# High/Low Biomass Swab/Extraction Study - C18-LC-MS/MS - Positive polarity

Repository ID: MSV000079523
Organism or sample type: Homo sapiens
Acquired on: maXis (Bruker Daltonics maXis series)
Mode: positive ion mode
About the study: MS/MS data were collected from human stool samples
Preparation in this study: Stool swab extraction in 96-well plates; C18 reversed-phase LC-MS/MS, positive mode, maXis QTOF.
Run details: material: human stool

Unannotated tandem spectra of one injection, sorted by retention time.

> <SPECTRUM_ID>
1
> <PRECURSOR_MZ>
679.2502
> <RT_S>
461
m/e        Abund [%]
---------------------
365.1364   100.0
337.1051   48.2
366.1391   11.4
676.4698   5.4
338.1091   4.1
339.1091   3.7
365.2048   3.7
85.1013    3.2
282.1045   3.2
675.4855   3.0
163.0803   2.8
259.0468   2.8
314.2546   2.6
97.0995    2.5
135.1127   2.5
417.2939   2.5
676.9539   2.4
179.1566   2.4

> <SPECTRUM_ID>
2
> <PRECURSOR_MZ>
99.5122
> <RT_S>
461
m/e        Abund [%]
---------------------
87.5247    100.0

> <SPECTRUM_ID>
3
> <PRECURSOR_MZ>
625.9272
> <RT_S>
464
m/e        Abund [%]
---------------------
625.9312   100.0
615.9525   55.8
133.0867   49.0
131.0693   42.2
89.0584    41.4
617.9124   40.6
358.3379   37.7
617.9241   35.7
499.2631   34.1
313.3090   33.3
614.9407   33.3
255.1516   32.9
623.4348   31.7
177.1120   29.7
406.1443   28.9
623.2413   28.5
188.1036   28.1
283.2298   27.3

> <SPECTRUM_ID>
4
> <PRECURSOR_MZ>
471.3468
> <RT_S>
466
m/e        Abund [%]
---------------------
147.1200   100.0
129.1009   95.8
309.2862   95.8
375.2612   95.8
194.0672   92.9
228.0836   85.9
310.2848   85.9
261.1055   83.1
221.1500   81.7
294.7662   81.7
469.3347   80.3
449.4185   78.9
268.1137   76.0
185.1322   74.7
188.1008   73.3
437.3392   67.6
331.2120   66.2
468.9771   64.8

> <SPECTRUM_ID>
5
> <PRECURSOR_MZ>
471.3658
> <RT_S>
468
m/e        Abund [%]
---------------------
471.3660   100.0
469.3527   8.2
205.1322   7.0
425.3397   6.0
310.2048   5.8
453.3358   5.8
221.1533   5.7
436.3278   5.3
215.1103   5.2
351.1962   5.0
384.3167   5.0
137.0962   4.9
426.4503   4.8
205.1934   4.7
246.1592   4.7
269.0428   4.7
436.7058   4.6
377.1205   4.5

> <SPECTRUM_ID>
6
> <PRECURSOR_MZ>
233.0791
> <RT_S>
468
m/e        Abund [%]
---------------------
172.0947   100.0
233.0801   44.7
179.0932   34.5
172.1221   25.9
192.0923   18.8
163.1087   16.1
185.9043   15.7
217.1007   14.9
130.0859   14.1
173.1017   13.7
202.9581   13.3
188.2347   12.9
87.0443    11.0

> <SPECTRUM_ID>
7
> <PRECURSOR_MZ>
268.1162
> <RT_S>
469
m/e        Abund [%]
---------------------
268.1190   100.0
172.0989   60.6
186.1124   60.3
95.0884    37.4
221.1611   33.4
76.9712    29.5
185.0919   21.2
139.1196   20.2
226.2531   20.2
96.0953    19.9
231.1358   19.9
227.0972   19.2
183.8498   18.5
211.0935   18.5
228.0990   18.5
87.0382    18.2
250.0456   18.2
183.0849   17.2

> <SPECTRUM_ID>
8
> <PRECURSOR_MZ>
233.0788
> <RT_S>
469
m/e        Abund [%]
---------------------
233.0765   100.0
172.0938   65.5
140.8390   32.5
87.0407    30.1
173.1000   30.1
151.0918   27.6
216.1114   26.1
130.0810   23.2
204.1209   21.2
196.8385   20.2
161.1314   17.7
226.1781   8.4
181.1583   2.5

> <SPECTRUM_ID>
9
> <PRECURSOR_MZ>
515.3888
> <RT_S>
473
m/e        Abund [%]
---------------------
515.3883   100.0
254.1379   17.4
505.3728   15.1
115.0754   14.7
133.0874   14.7
239.2400   14.7
337.1155   14.5
155.0418   14.2
217.2729   13.8
142.1299   13.5
210.1176   13.3
240.0640   13.3
377.2043   13.3
483.3886   13.3
508.3432   13.1
261.1019   12.8
282.1321   12.8
257.1462   12.6

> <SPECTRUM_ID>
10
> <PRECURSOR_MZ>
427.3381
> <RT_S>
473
m/e        Abund [%]
---------------------
427.3378   100.0
425.2809   7.9
193.1319   7.6
117.0868   7.5
425.7020   7.1
182.2030   6.8
387.2520   6.6
155.1062   6.3
95.0822    6.1
284.8558   6.1
157.1009   6.0
233.1161   6.0
114.0931   5.9
253.1637   5.8
107.9629   5.6
221.1408   5.5
331.9717   5.4
149.0529   5.3

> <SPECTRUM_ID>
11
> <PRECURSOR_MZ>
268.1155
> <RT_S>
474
m/e        Abund [%]
---------------------
268.1175   100.0
186.1112   94.2
172.0939   79.2
87.0417    60.0
189.1333   59.2
162.8137   54.2
266.1928   53.4
195.1264   51.7
208.0908   51.7
101.0652   50.0
137.0702   46.7
164.0388   43.3
85.1049    42.5
221.1526   42.5
249.1533   42.5
251.1274   42.5
111.1195   40.8
127.1115   37.5

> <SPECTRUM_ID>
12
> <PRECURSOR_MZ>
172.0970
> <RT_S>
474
m/e        Abund [%]
---------------------
172.0936   100.0
87.0501    44.4
155.1071   32.2
103.0658   28.3
148.9534   26.7
114.0921   24.4
129.0714   12.8

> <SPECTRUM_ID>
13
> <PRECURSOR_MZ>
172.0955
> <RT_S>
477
m/e        Abund [%]
---------------------
116.0517   100.0
93.0519    89.8
114.0860   16.9

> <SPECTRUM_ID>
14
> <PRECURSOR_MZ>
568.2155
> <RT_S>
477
m/e        Abund [%]
---------------------
337.1046   100.0
254.0971   36.1
174.1127   20.4
87.0622    17.6
519.3137   16.9
116.0824   15.4
224.0790   14.5
194.1283   14.3
251.1333   14.0
499.3875   13.5
146.0946   13.3
564.8910   13.3
565.8175   13.3
313.0931   13.1
365.1364   13.1
133.0938   12.6
133.1190   12.6
257.2456   12.4

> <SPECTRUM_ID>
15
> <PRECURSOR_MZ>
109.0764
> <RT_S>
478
m/e        Abund [%]
---------------------
109.0781   100.0
98.0128    32.0
97.9164    6.3

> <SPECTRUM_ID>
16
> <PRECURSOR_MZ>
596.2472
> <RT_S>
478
m/e        Abund [%]
---------------------
365.1369   100.0
254.1056   33.5
193.0579   24.5
337.1057   23.9
351.2100   22.4
593.4061   22.4
251.1283   21.4
139.1056   20.2
146.0539   19.9
173.0965   18.9
172.0897   18.0
309.1902   18.0
229.1633   17.7
95.0845    17.4
341.8587   17.4
239.0493   17.1
360.0519   17.1
253.1393   16.8

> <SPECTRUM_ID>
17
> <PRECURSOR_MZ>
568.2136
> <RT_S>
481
m/e        Abund [%]
---------------------
337.1040   100.0
255.1005   51.1
172.0967   36.9
299.2924   30.5
254.1060   28.7
227.1117   27.3
167.1320   25.9
337.1907   25.2
305.8286   24.8
337.1615   24.8
251.1624   23.8
293.1196   23.0
175.1292   21.3
338.1108   21.3
173.0777   20.6
217.1501   20.2
365.1399   20.2
348.1172   19.9

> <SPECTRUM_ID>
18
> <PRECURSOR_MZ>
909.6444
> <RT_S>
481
m/e        Abund [%]
---------------------
909.6496   100.0
295.1860   12.5
337.1432   12.5
907.6448   12.3
325.8317   11.9
159.1336   11.7
117.0891   11.2
399.1145   10.6
678.2427   10.6
241.1467   9.5
570.5085   9.5
365.1355   9.3
465.3458   9.3
245.0775   8.9
796.5679   8.9
173.1510   8.7
501.3348   8.7
680.7356   8.7

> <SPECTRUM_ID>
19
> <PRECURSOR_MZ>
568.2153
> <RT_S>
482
m/e        Abund [%]
---------------------
337.1058   100.0
338.1063   50.6
365.1334   49.4
252.1338   35.4
254.0966   27.1
364.7368   24.8
133.1120   24.5
260.2451   21.0
97.0995    20.4
259.2070   20.4
337.2820   20.1
409.2631   18.8
237.2417   18.5
306.3190   18.5
551.4556   18.5
524.2361   18.2
157.9320   17.8
173.1002   17.5

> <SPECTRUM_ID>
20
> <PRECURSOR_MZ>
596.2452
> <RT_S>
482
m/e        Abund [%]
---------------------
365.1330   100.0
366.1425   52.9
223.0997   30.6
365.2082   23.5
415.2537   22.0
588.5088   21.1
212.0793   19.6
130.0945   19.0
172.0995   18.3
233.0788   18.3
101.0602   17.4
211.1538   17.4
157.1260   17.1
406.3482   16.8
156.0835   16.5
281.1003   16.2
478.3536   16.2
139.1475   14.7

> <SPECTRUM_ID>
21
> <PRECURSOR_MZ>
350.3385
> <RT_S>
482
m/e        Abund [%]
---------------------
350.3429   100.0
333.3029   84.6
348.7110   49.7
184.0921   40.3
224.1403   40.3
107.0518   36.9
265.1496   36.2
195.1155   35.6
95.0920    34.2
293.1333   34.2
348.1581   33.6
93.0672    32.2
335.2877   32.2
348.2953   31.6
151.1014   30.9
283.1106   30.9
291.1216   30.9
308.3196   30.9

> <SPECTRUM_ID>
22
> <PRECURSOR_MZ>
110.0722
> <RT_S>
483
m/e        Abund [%]
---------------------
110.0735   100.0
98.0107    39.6
105.0311   16.8

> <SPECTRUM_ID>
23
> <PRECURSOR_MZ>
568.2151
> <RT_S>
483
m/e        Abund [%]
---------------------
337.1031   100.0
133.0844   25.1
338.1064   25.1
172.0972   21.6
365.1335   21.1
552.4516   18.3
87.0418    16.5
191.0709   15.8
255.1419   15.3
566.3966   15.3
565.3657   14.5
165.0030   14.0
193.1100   14.0
255.1038   13.8
211.1307   13.5
366.1379   13.5
188.1062   13.3
252.1749   13.3

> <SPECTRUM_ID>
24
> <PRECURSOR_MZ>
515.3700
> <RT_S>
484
m/e        Abund [%]
---------------------
215.1857   100.0
400.2753   82.3
215.1041   77.2
418.8796   72.2
186.1073   69.6
227.1777   69.6
207.1342   64.6
175.1503   63.3
215.0516   63.3
224.8880   62.0
377.3142   62.0
395.3419   62.0
205.0734   60.8
437.3242   57.0
172.0957   55.7
239.1226   55.7
258.2540   55.7
327.1214   55.7

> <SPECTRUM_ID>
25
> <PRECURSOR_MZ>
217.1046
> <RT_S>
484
m/e        Abund [%]
---------------------
217.1027   100.0
172.1009   37.4
159.0935   31.6
86.0688    30.5
158.0795   26.8
103.9539   24.7
178.1203   20.0
157.0712   17.4
201.0363   7.9

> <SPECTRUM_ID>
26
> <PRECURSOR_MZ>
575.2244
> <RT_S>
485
m/e        Abund [%]
---------------------
365.1403   100.0
573.4368   81.9
261.1098   74.9
337.1094   72.4
133.0851   41.6
338.1107   34.2
366.1455   31.7
199.1381   29.2
147.0839   28.0
573.5143   27.1
89.0567    26.3
77.9230    25.9
107.9631   25.9
379.7849   24.7
117.0806   22.6
175.1346   22.6
319.1092   22.6
106.0524   21.8

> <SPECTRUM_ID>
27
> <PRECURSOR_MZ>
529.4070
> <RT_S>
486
m/e        Abund [%]
---------------------
529.4025   100.0
337.1027   26.7
426.7212   20.8
145.0694   20.2
297.2466   19.3
148.0501   19.0
221.1385   18.1
338.1193   16.6
465.1580   16.6
187.1043   16.0
329.2434   16.0
214.0124   15.7
387.3666   15.1
219.1662   14.5
526.4608   14.5
164.0800   14.0
215.1365   14.0
81.0301    13.6

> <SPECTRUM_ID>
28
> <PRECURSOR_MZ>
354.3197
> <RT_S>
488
m/e        Abund [%]
---------------------
354.3152   100.0
331.3049   87.0
332.3062   56.1
313.2897   43.0
99.0638    42.0
145.1111   34.3
337.2864   29.5
320.1582   28.5
85.1015    27.5
167.1170   27.5
135.0812   26.6
270.0678   26.6
127.0917   25.6
215.1133   25.6
329.2904   25.6
100.0647   24.6
337.1732   24.6
132.1003   24.2

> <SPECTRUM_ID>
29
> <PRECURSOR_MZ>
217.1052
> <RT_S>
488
m/e        Abund [%]
---------------------
217.1054   100.0
175.1007   40.8
172.0986   32.5
199.1299   32.5
215.1570   32.0
138.0991   23.7
174.0866   23.1
162.0996   21.9
189.9599   3.0

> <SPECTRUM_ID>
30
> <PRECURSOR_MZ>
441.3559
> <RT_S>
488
m/e        Abund [%]
---------------------
441.3563   100.0
202.1150   25.4
439.3484   20.2
203.1423   17.7
423.3275   16.5
251.0967   15.9
329.2182   15.9
425.3425   15.9
209.0073   14.7
155.0894   14.1
258.0437   14.1
422.3545   14.1
348.2626   13.5
426.3395   13.5
215.1337   13.1
228.1501   12.5
303.9996   12.5
392.2105   12.5

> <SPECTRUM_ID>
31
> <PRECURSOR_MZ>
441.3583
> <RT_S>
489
m/e        Abund [%]
---------------------
441.3551   100.0
439.3301   70.8
164.9369   44.4
299.1314   44.4
135.1154   42.4
246.1935   41.7
285.0581   41.7
295.2925   38.9
171.0881   37.5
340.3311   36.1
344.9498   36.1
280.0818   34.7
439.3004   34.7
207.2147   33.3
337.1037   33.3
185.1325   32.6
251.1187   32.6
439.4405   32.6

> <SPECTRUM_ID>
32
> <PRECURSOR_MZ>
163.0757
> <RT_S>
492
m/e        Abund [%]
---------------------
105.0315   100.0
163.0786   89.0
145.0557   30.4
112.0184   21.5
106.0298   16.7

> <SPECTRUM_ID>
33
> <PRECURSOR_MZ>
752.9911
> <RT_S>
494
m/e        Abund [%]
---------------------
752.9863   100.0
750.0087   69.4
133.0868   35.3
337.1072   26.5
685.4385   24.8
751.0056   22.7
134.0910   20.1
199.1324   20.1
750.5193   20.1
283.1040   17.5
314.7450   17.5
212.0938   17.2
255.1641   17.2
749.0181   17.2
750.3152   16.9
747.1979   16.6
377.2097   16.0
429.2790   16.0

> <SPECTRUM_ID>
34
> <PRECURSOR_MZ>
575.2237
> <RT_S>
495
m/e        Abund [%]
---------------------
365.1323   100.0
337.1046   59.2
366.1423   59.2
261.1106   30.9
157.1260   24.8
133.0845   22.2
265.1820   21.5
402.3304   21.5
258.0879   19.9
337.1506   19.3
172.0931   18.0
403.2242   18.0
337.2090   17.4
301.2253   16.7
293.0959   16.4
338.1064   16.1
342.2551   15.4
226.9470   14.8

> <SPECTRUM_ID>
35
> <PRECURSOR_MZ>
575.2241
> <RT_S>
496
m/e        Abund [%]
---------------------
337.1050   100.0
365.1360   76.8
261.1096   66.4
338.1086   51.8
133.0845   43.2
573.4210   39.3
201.1576   26.1
212.0910   24.3
387.2489   23.6
319.1519   22.5
480.2997   22.1
241.0852   21.4
371.2781   21.1
177.0554   20.7
369.2657   19.6
459.3100   19.6
205.1049   18.9
262.1120   18.9

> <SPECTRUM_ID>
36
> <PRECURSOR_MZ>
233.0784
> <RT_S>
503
m/e        Abund [%]
---------------------
233.0793   100.0
172.0952   40.6
173.0993   24.6
168.1977   18.7
153.9496   18.2
158.0793   15.8
86.0632    15.5
133.0797   15.2
177.0974   15.0
190.9086   14.7
111.1153   13.6
206.1252   13.6
139.0770   12.6
183.8277   12.3
216.0731   12.3
172.2051   11.5
174.0966   11.2
150.0815   11.0

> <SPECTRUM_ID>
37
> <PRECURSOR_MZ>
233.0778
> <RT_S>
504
m/e        Abund [%]
---------------------
233.0777   100.0
172.0955   84.1
179.0051   21.3
87.0418    20.9
192.0892   20.0
136.0922   19.4
158.0821   19.1
150.0719   18.8
151.1015   16.6
190.1076   15.6
193.0687   15.3
177.0289   11.6
179.1036   11.2
148.9367   6.2

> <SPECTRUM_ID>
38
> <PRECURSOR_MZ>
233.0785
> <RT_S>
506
m/e        Abund [%]
---------------------
233.0791   100.0
172.0949   68.5
173.0963   42.7
105.0353   28.3
193.0965   27.2
190.1050   22.5
209.0475   22.5
191.1344   21.7
159.0912   20.7
158.0810   19.9
130.0856   19.6
214.1345   19.6
198.1267   17.0
128.0077   16.3
231.1750   15.6
215.1394   14.1
174.1049   12.0
206.0714   12.0

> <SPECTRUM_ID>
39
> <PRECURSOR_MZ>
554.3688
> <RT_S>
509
m/e        Abund [%]
---------------------
554.3659   100.0
551.3770   89.2
551.9157   54.8
552.4352   54.2
374.0304   53.5
365.1412   52.2
337.1006   48.4
469.3656   48.4
543.4149   47.1
544.9083   45.8
188.1037   44.6
552.4021   44.6
262.1093   43.9
144.0784   42.7
133.0870   40.1
173.1540   38.8
433.5084   38.2
248.1754   36.9

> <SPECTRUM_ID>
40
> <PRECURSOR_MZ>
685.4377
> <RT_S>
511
m/e        Abund [%]
---------------------
685.4374   100.0
365.1337   31.0
101.0610   30.2
350.9760   28.3
175.1505   26.0
173.1590   25.6
459.0289   23.6
219.1736   22.9
380.1532   22.1
681.9819   22.1
100.0765   21.7
117.0935   21.7
115.1076   21.3
192.0204   20.2
659.4556   20.2
681.4524   19.8
220.0841   19.0
581.9921   19.0

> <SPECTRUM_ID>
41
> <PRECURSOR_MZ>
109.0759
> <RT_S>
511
m/e        Abund [%]
---------------------
109.0757   100.0
93.0558    30.7
93.0692    6.3
82.0407    5.9

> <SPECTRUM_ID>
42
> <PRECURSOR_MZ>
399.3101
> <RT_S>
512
m/e        Abund [%]
---------------------
338.3452   100.0
399.3090   79.3
339.3437   36.9
321.3091   35.2
173.1353   34.6
128.1039   34.1
174.9925   30.2
107.0815   29.6
149.1308   29.6
153.1245   29.6
223.2037   29.6
255.1133   29.6
338.2723   29.1
254.0950   28.5
287.1628   28.5
397.3099   28.5
163.0804   27.4
111.0798   26.8

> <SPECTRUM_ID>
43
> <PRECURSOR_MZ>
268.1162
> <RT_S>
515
m/e        Abund [%]
---------------------
268.1149   100.0
186.1113   88.6
101.0595   45.8
172.0993   28.6
97.1114    25.6
208.0905   21.9
98.9875    20.9
96.0835    19.9
114.0924   19.2
212.1201   18.9
223.1059   17.9
173.1015   17.5
89.0454    16.5
233.1531   16.5
226.1064   16.2
111.1114   15.8
138.0499   15.5
222.1151   15.2

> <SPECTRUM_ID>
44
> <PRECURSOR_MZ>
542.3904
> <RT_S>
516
m/e        Abund [%]
---------------------
115.1134   100.0
81.0310    77.8
173.1521   54.5
393.2976   38.1
185.1540   36.0
309.2108   34.9
172.0072   33.9
117.0925   33.3
211.1713   33.3
330.7095   33.3
194.1615   32.8
175.1605   32.3
376.9465   32.3
99.0429    31.2
231.2029   31.2
227.1270   30.2
301.2118   30.2
372.2442   30.2

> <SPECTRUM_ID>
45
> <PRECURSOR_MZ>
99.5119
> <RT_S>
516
m/e        Abund [%]
---------------------
81.0748    100.0

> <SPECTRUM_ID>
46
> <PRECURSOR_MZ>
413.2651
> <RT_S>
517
m/e        Abund [%]
---------------------
413.2616   100.0
199.1434   20.2
241.1744   16.2
411.3569   15.2
301.1458   15.1
155.1137   13.9
221.1291   11.9
181.0911   10.9
178.1759   10.7
411.4700   10.5
135.1081   10.3
394.3583   10.1
411.3047   10.1
176.1858   9.9
359.3082   9.9
215.0340   9.3
129.1008   8.9
149.0845   8.9

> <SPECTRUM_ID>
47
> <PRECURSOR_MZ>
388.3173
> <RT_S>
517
m/e        Abund [%]
---------------------
388.3146   100.0
149.0257   27.3
149.0627   18.0
342.3149   18.0
142.0566   17.4
205.1929   16.2
195.1432   15.6
255.1068   14.1
254.1011   13.8
255.2275   13.5
343.3187   13.5
280.0744   12.6
301.2078   12.6
373.2070   12.6
279.1652   12.3
208.0622   12.0
279.2299   11.4
226.0940   11.1

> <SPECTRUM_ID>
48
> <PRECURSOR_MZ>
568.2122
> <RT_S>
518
m/e        Abund [%]
---------------------
337.1067   100.0
365.1301   27.8
338.1066   26.0
172.1028   24.3
254.0963   22.6
233.0816   17.9
283.1004   16.5
251.1307   16.3
547.3879   14.9
337.8919   13.9
157.0985   13.7
202.0777   13.4
214.1573   13.4
261.1085   13.4
285.1212   13.2
229.1446   12.7
393.2102   12.5
190.0690   12.3

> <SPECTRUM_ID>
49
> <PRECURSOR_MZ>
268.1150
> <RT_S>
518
m/e        Abund [%]
---------------------
268.1142   100.0
186.1119   57.0
240.1564   24.0
83.0866    21.5
179.1804   20.6
187.1159   20.3
229.2137   19.3
137.1307   19.0
163.1030   19.0
173.0975   17.7
172.0958   17.4
225.1800   17.4
151.0768   16.8
101.0600   15.8
207.9875   15.8
164.0974   15.5
184.1107   14.9
209.1187   14.6

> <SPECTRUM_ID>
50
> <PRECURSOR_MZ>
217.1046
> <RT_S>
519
m/e        Abund [%]
---------------------
217.1048   100.0
176.0485   18.7
110.1012   15.0
148.9364   11.2
80.9483    9.5
198.1233   9.5
200.1152   9.0

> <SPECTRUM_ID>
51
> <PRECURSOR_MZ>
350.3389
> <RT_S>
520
m/e        Abund [%]
---------------------
350.3427   100.0
133.0797   37.0
211.0380   37.0
334.3161   35.8
133.1032   32.4
184.1648   31.8
230.1357   31.2
152.0437   30.6
205.1387   30.6
315.1857   30.1
277.0017   29.5
112.1088   28.9
283.1538   28.9
188.1251   27.7
216.9214   27.2
125.1288   26.0
224.0627   26.0
213.1082   25.4

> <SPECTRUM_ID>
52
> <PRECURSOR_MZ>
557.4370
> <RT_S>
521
m/e        Abund [%]
---------------------
557.4412   100.0
554.3801   16.4
337.0997   13.8
315.1539   11.4
555.3788   10.9
366.1323   10.5
555.2866   9.9
372.9150   9.7
555.7130   8.9
291.2163   8.5
316.1359   7.8
494.7721   7.8
513.2006   7.8
264.9455   7.7
497.1143   7.6
301.1490   7.3
365.1334   7.2
553.8866   7.2

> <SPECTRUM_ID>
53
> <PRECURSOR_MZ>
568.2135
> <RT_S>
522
m/e        Abund [%]
---------------------
337.1057   100.0
172.0979   22.0
173.1901   19.9
115.1136   18.4
272.1949   18.4
251.1243   15.2
255.1035   15.0
445.9642   14.3
117.0954   14.1
308.7140   13.7
338.1076   13.2
149.0942   13.0
247.0483   12.8
149.0748   12.6
116.1143   12.4
445.2549   11.7
200.8923   11.5
254.1056   10.7

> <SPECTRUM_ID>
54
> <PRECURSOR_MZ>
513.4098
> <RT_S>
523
m/e        Abund [%]
---------------------
513.4112   100.0
186.1099   15.2
365.1963   15.0
174.0626   12.3
331.2661   11.6
327.2436   11.4
141.0489   11.0
489.8361   11.0
511.3537   11.0
189.1164   10.4
290.8366   10.4
337.1140   10.2
175.0266   9.7
323.7212   9.7
510.3494   9.7
476.3162   9.5
506.2793   9.3
254.1012   8.7

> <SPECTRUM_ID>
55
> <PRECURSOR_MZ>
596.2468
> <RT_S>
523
m/e        Abund [%]
---------------------
365.1350   100.0
366.1424   54.8
261.1104   19.4
463.2337   18.8
111.1196   18.0
175.0818   18.0
90.0670    17.2
97.1014    17.2
205.2043   17.2
215.1682   17.2
337.1102   17.2
200.1267   15.1
593.5935   14.8
255.1058   14.5
186.1129   14.2
452.3439   14.2
243.1090   14.0
429.0358   14.0

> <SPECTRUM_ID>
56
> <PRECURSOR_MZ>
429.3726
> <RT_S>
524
m/e        Abund [%]
---------------------
429.3727   100.0
411.3608   15.1
427.3454   10.7
177.1266   8.2
123.1242   7.9
131.1078   7.7
131.0896   7.6
166.0747   7.6
189.1273   7.4
427.2750   7.1
121.0985   6.8
175.1099   6.8
341.1671   6.7
191.1451   6.6
272.2148   6.6
235.2400   6.5
251.1371   6.5
161.1337   6.4

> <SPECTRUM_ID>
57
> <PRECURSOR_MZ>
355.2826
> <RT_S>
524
m/e        Abund [%]
---------------------
355.2863   100.0
353.3581   35.8
353.0944   17.4
332.9980   15.0
198.1319   14.2
311.2309   14.2
138.0614   13.6
152.0683   13.6
310.3056   13.4
319.0095   13.4
124.0835   12.8
219.1351   12.6
353.1804   12.6
255.1434   12.3
259.0981   12.0
254.1012   11.8
229.1567   11.5
259.2517   11.2

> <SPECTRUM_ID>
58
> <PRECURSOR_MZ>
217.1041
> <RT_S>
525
m/e        Abund [%]
---------------------
217.1059   100.0
158.0819   24.4
158.9606   23.7
159.0909   19.5
173.0594   19.5
183.0980   19.5
121.0723   18.8
172.0930   17.3
213.0996   16.5
200.0732   15.8
80.9440    15.0
176.0988   13.2
175.0976   3.0

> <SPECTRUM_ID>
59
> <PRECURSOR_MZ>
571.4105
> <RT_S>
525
m/e        Abund [%]
---------------------
185.1306   100.0
115.1127   99.0
337.1026   98.1
243.1738   86.2
81.0300    75.7
172.0977   58.6
214.1535   51.4
173.1531   43.8
97.1034    40.5
117.0905   40.5
246.9579   39.5
338.1135   38.1
233.1811   37.1
387.2735   37.1
569.8913   34.3
76.0528    33.8
269.7274   33.3
174.1544   32.9

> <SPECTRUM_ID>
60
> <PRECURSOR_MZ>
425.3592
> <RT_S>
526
m/e        Abund [%]
---------------------
425.3600   100.0
365.1316   20.1
243.0894   18.0
90.9806    17.5
423.4263   16.5
261.1085   15.7
219.0291   15.4
95.0843    14.9
172.0982   14.4
325.2074   13.8
324.3117   13.3
253.0121   13.0
423.3368   13.0
167.0575   12.8
366.1391   12.8
116.0715   12.5
254.0960   12.5
301.1457   12.5

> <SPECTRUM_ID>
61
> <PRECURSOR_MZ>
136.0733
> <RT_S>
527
m/e        Abund [%]
---------------------
136.0751   100.0
126.9660   23.3
109.8845   16.9
79.0449    2.3

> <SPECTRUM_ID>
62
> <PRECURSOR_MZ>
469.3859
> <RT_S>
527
m/e        Abund [%]
---------------------
469.3840   100.0
254.1033   18.4
467.3038   14.2
467.3553   12.7
184.8870   11.5
195.0073   11.5
163.0703   10.4
130.0582   9.4
243.9428   9.1
284.8141   9.0
164.0772   8.8
100.9615   8.5
154.0608   8.5
181.0057   8.5
186.1155   8.4
129.0738   8.2
250.2590   8.1
307.1409   7.6

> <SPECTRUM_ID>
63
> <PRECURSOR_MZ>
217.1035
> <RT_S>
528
m/e        Abund [%]
---------------------
217.1061   100.0
176.0857   30.3
158.0878   24.2
172.0931   18.7
115.9709   18.3
175.0951   16.5
200.1381   16.2
150.1060   15.9
101.0674   14.4
135.0666   13.1
174.1021   12.2
198.1824   12.2
177.0368   11.9
188.1171   11.0
137.1076   9.2
181.0699   5.2

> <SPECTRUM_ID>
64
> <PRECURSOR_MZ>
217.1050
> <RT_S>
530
m/e        Abund [%]
---------------------
217.1048   100.0
174.1021   57.7
158.0790   54.4
109.0503   31.3
135.0944   29.7
92.0477    28.0
80.9520    27.5
176.1227   26.9
177.0945   25.3
107.8866   22.0
107.0046   13.2
161.1591   9.9
159.0910   8.2
134.0910   7.7

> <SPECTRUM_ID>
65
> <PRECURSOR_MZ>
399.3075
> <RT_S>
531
m/e        Abund [%]
---------------------
399.3059   100.0
233.2258   47.9
186.1155   47.3
254.0982   46.6
345.1377   45.2
229.9732   43.8
279.2934   40.4
309.2072   39.7
397.2885   39.0
328.7814   38.4
123.1133   37.0
237.1285   36.3
335.1969   34.9
145.1252   32.2
258.1391   30.8
288.0598   30.1
173.9946   29.4
290.3285   28.8

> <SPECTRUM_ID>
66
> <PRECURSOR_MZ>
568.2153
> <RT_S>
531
m/e        Abund [%]
---------------------
337.1046   100.0
254.1013   34.6
338.1092   28.3
365.1362   26.5
107.9672   16.8
479.1456   16.4
289.1609   16.1
243.1765   15.2
336.9318   15.2
173.1554   15.0
229.1358   14.7
351.2665   14.5
117.0979   14.3
115.0798   13.6
298.7391   13.6
477.4541   13.6
506.2037   13.6
471.8837   13.1

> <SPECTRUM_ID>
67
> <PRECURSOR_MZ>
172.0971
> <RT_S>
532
m/e        Abund [%]
---------------------
172.0990   100.0
89.0792    44.8
87.0439    38.6
114.0966   37.9
85.0408    35.2

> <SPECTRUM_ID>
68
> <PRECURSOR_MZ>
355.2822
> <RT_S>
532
m/e        Abund [%]
---------------------
355.2820   100.0
338.3408   17.7
208.1743   12.9
129.1032   10.5
303.2543   10.3
317.8319   10.2
124.0881   10.0
338.2798   10.0
152.1028   9.2
207.0890   9.2
285.3028   9.2
241.0882   9.0
283.1574   9.0
286.9810   9.0
288.1307   9.0
314.9250   9.0
353.3572   9.0
121.0133   8.9

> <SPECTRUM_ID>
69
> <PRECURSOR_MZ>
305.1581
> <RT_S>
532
m/e        Abund [%]
---------------------
305.1570   100.0
238.0786   26.1
251.1310   20.3
212.1162   18.5
303.1052   18.2
303.2146   17.8
205.1589   16.9
205.2016   16.3
288.1408   16.3
227.1470   16.0
179.0876   14.8
195.9942   13.2
136.0713   12.6
162.0690   11.7
219.0617   11.7
253.9208   11.7
265.1854   11.7
290.1117   10.8

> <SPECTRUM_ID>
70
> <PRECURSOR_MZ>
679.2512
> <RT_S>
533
m/e        Abund [%]
---------------------
365.1366   100.0
337.1049   60.1
366.1397   24.8
338.1076   11.5
261.1077   8.7
339.1103   4.9
367.1436   3.8
675.4658   3.4
364.9650   3.4
485.3499   3.2
343.9273   3.0
306.1036   2.9
366.1877   2.9
278.8252   2.8
439.3684   2.8
675.9102   2.8
677.4534   2.7
676.3627   2.7

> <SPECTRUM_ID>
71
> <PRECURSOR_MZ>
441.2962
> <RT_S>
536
m/e        Abund [%]
---------------------
441.2966   100.0
163.9038   8.4
336.6720   7.6
133.0636   7.4
129.1006   7.3
167.0084   7.3
179.0446   7.3
282.2845   7.0
416.1813   7.0
385.3683   6.9
203.1132   6.7
161.1360   6.5
255.1382   6.5
179.0659   6.3
439.3690   6.3
272.1193   6.1
439.1919   6.1
217.0752   6.0

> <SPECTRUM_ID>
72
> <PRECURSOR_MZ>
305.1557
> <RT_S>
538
m/e        Abund [%]
---------------------
305.1558   100.0
136.0687   18.2
91.0640    13.2
186.1124   13.2
107.0722   12.3
131.0894   11.3
303.1672   11.3
277.1869   11.0
227.0874   10.6
163.0015   10.2
290.1721   10.2
113.0602   10.0
260.0780   9.7
303.1353   9.7
249.1387   9.3
173.0801   8.7
289.1029   8.2
289.2787   5.4

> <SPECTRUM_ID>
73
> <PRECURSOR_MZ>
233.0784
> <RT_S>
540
m/e        Abund [%]
---------------------
233.0770   100.0
172.0971   78.0
87.0455    33.9
109.0794   18.8
102.9530   17.4
110.0722   17.4
174.0833   17.4
96.9331    17.1
173.0964   17.1
216.1109   16.5
218.0976   14.8
216.0734   14.5
190.9032   13.9
190.1049   13.6
158.0846   11.6
125.0689   11.3
205.1077   11.0
112.0732   9.9

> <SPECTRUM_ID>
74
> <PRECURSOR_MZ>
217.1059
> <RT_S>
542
m/e        Abund [%]
---------------------
217.1044   100.0
158.1023   20.0
102.0594   16.5
80.9442    13.2
131.0649   12.8
82.9419    11.7
134.0751   11.7
174.1077   11.7
172.0987   11.2
133.0847   11.0
95.0865    10.1
158.0773   9.5
189.1141   9.0
161.0610   8.8
126.0963   8.4
140.9006   8.4
214.9297   5.5
